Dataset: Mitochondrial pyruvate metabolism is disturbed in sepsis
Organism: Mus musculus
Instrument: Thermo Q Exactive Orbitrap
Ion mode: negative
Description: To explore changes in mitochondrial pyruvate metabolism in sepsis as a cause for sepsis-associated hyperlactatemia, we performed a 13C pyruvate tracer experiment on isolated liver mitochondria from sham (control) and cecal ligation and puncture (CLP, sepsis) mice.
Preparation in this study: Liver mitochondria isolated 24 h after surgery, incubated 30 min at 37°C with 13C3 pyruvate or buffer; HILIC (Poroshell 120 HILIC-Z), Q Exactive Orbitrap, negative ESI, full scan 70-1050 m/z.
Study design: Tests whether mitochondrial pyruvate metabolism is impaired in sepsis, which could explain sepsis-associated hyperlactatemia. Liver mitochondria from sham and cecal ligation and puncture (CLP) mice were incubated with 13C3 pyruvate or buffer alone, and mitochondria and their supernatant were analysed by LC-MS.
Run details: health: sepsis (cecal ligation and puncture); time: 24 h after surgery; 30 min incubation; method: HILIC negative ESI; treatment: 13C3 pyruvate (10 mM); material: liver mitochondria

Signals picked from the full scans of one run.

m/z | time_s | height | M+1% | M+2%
147.030 | 785 | 1.0e6 | - | -
578.330 | 786 | 9.9e5 | - | -
117.019 | 788 | 6.4e6 | - | -
379.121 | 788 | 1.9e6 | - | -
101.024 | 790 | 1.4e7 | - | -
212.075 | 790 | 1.4e7 | - | -
116.929 | 790 | 1.3e7 | - | -
117.019 | 791 | 9.5e6 | - | -
125.061 | 792 | 1.0e6 | - | -
119.026 | 792 | 1.1e6 | - | -
380.132 | 793 | 2.0e6 | - | -
479.060 | 793 | 1.5e6 | 20 | -
803.241 | 793 | 4.8e5 | - | -
117.019 | 794 | 1.3e7 | - | -
436.052 | 794 | 5.5e5 | - | -
401.116 | 794 | 1.2e7 | 15 | -
781.259 | 794 | 6.9e5 | - | -
116.928 | 796 | 1.2e7 | - | -
189.064 | 797 | 7.2e6 | 14 | -
167.069 | 797 | 7.1e5 | - | -
611.145 | 798 | 9.5e5 | 23 | -
423.098 | 802 | 7.7e5 | - | -
90.019 | 803 | 1.5e7 | - | -
103.004 | 803 | 3.6e6 | - | -
147.030 | 803 | 2.5e6 | - | -
116.929 | 804 | 1.3e7 | - | -
126.020 | 804 | 8.3e5 | - | -
190.035 | 804 | 5.2e5 | - | -
150.056 | 804 | 1.1e6 | - | -
212.075 | 805 | 1.5e7 | - | -
116.929 | 806 | 1.5e7 | - | -
141.017 | 806 | 1.5e7 | - | -
121.033 | 806 | 9.1e6 | - | -
146.046 | 806 | 1.6e6 | - | -
247.056 | 806 | 1.1e6 | - | -
115.040 | 807 | 1.4e7 | - | -
120.029 | 807 | 8.4e6 | - | -
112.986 | 808 | 1.3e7 | 2 | -
190.054 | 809 | 1.2e6 | - | -
212.075 | 809 | 1.4e7 | - | -
261.072 | 809 | 1.5e6 | 10 | -
399.045 | 809 | 1.3e6 | - | -
212.910 | 809 | 6.7e5 | - | -
192.061 | 809 | 5.9e5 | - | -
116.929 | 810 | 1.4e7 | - | -
130.944 | 810 | 8.7e6 | - | -
127.040 | 810 | 3.5e6 | - | -
226.108 | 810 | 1.0e6 | 14 | -
133.014 | 810 | 1.2e7 | - | -
147.030 | 810 | 4.3e6 | - | -
275.088 | 811 | 7.1e5 | - | -
417.081 | 816 | 5.1e6 | 16 | -
217.003 | 816 | 8.2e5 | - | -
182.082 | 817 | 9.5e5 | - | -
116.929 | 817 | 1.4e7 | - | -
191.020 | 817 | 1.8e6 | - | -
379.124 | 817 | 5.1e5 | - | -
323.027 | 818 | 6.0e5 | - | -
629.135 | 818 | 5.7e5 | 29 | -
155.002 | 820 | 6.3e6 | 3 | -
274.165 | 820 | 9.4e5 | - | -
228.196 | 820 | 6.0e5 | - | -
191.092 | 821 | 1.2e6 | - | -
212.075 | 822 | 1.4e7 | - | -
433.054 | 824 | 2.1e6 | 17 | -
137.028 | 824 | 8.2e6 | - | -
136.024 | 824 | 7.5e6 | - | -
179.035 | 825 | 1.8e6 | - | -
130.944 | 826 | 8.2e6 | - | -
137.028 | 827 | 1.1e7 | - | -
136.024 | 827 | 1.1e7 | - | -
116.929 | 828 | 1.4e7 | - | -
147.030 | 828 | 1.4e7 | - | -
161.046 | 828 | 6.4e6 | - | -
118.050 | 829 | 1.2e6 | - | -
136.052 | 829 | 4.6e6 | - | -
134.045 | 830 | 9.2e5 | - | -
137.028 | 831 | 1.5e7 | 1 | -
212.075 | 832 | 1.5e7 | - | -
565.048 | 832 | 1.2e7 | 17 | 5
129.019 | 832 | 6.3e6 | - | -
131.035 | 832 | 4.7e6 | - | -
161.082 | 832 | 1.4e6 | - | -
587.030 | 832 | 1.3e6 | 14 | -
118.014 | 832 | 1.1e6 | - | -
232.939 | 834 | 6.9e5 | - | -
209.076 | 834 | 7.1e5 | - | -
152.047 | 835 | 9.5e6 | - | -
136.024 | 836 | 1.6e7 | - | -
606.074 | 836 | 1.1e7 | 19 | 5
115.004 | 836 | 6.0e6 | 7 | 9
143.071 | 836 | 3.9e6 | - | -
119.017 | 836 | 1.1e6 | - | -
628.056 | 836 | 6.8e5 | - | -
166.051 | 836 | 5.1e5 | - | -
252.123 | 837 | 6.6e5 | - | -
133.017 | 838 | 6.3e5 | - | -
135.019 | 839 | 9.0e5 | - | -
202.108 | 839 | 6.3e6 | - | -
535.037 | 840 | 5.7e5 | - | -
